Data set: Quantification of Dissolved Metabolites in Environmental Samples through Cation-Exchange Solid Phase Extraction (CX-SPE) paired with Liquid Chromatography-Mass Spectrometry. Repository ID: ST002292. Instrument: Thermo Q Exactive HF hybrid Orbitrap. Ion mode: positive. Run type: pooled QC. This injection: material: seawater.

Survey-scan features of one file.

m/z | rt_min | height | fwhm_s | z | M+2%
284.099 | 9.40 | 3.0e5 | 13 | 1 | -
152.057 | 9.42 | 3.2e5 | 13 | 1 | -
306.081 | 9.44 | 2.7e5 | 12 | 1 | -
130.159 | 9.50 | 3.3e5 | 57 | 1 | -
128.954 | 9.51 | 2.3e5 | 40 | - | -
87.092 | 9.53 | 1.9e6 | 5 | 1 | -
73.077 | 9.53 | 1.7e6 | 5 | 1 | -
101.071 | 9.53 | 8.8e5 | 6 | 1 | -
111.092 | 9.53 | 5.8e5 | 6 | - | -
85.077 | 9.53 | 3.4e5 | 5 | - | -
87.056 | 9.53 | 2.7e5 | 66 | - | -
126.103 | 9.53 | 2.4e5 | 7 | - | -
60.058 | 9.59 | 3.7e5 | 27 | - | -
93.022 | 9.61 | 2.4e5 | 52 | - | -
241.130 | 9.65 | 5.3e5 | 10 | 1 | 3
106.087 | 9.70 | 4.6e5 | 17 | - | -
126.022 | 9.70 | 3.7e5 | 12 | - | -
97.077 | 9.73 | 8.4e5 | 15 | 1 | -
143.082 | 9.75 | 3.3e7 | 12 | 1 | -
201.135 | 9.75 | 2.6e5 | 12 | 1 | -
132.102 | 9.77 | 8.7e6 | 12 | 1 | -
133.105 | 9.77 | 5.7e5 | 12 | 1 | -
120.066 | 9.77 | 4.1e5 | 13 | 1 | -
144.079 | 9.77 | 2.3e5 | 10 | 1 | 7
130.047 | 9.78 | 1.1e6 | 12 | 1 | 4
227.053 | 9.91 | 4.5e5 | 9 | 1 | -
162.112 | 9.98 | 1.5e7 | 12 | 1 | 1
130.123 | 10.00 | 3.0e5 | 151 | - | -
346.055 | 10.02 | 2.8e5 | 10 | 1 | -
135.047 | 10.03 | 8.8e6 | 10 | 1 | 5
146.118 | 10.06 | 8.5e6 | 12 | 1 | -
60.058 | 10.12 | 4.2e5 | 81 | - | -
144.102 | 10.12 | 3.8e5 | 13 | 1 | -
277.089 | 10.14 | 9.1e5 | 12 | 1 | -
236.149 | 10.20 | 4.5e5 | 13 | 1 | -
252.108 | 10.22 | 2.3e5 | 22 | 1 | -
90.055 | 10.31 | 5.9e5 | 9 | 1 | -
156.077 | 10.39 | 7.8e5 | 26 | - | -
87.092 | 10.41 | 6.1e5 | 5 | - | -
110.072 | 10.41 | 4.5e5 | 38 | 1 | -
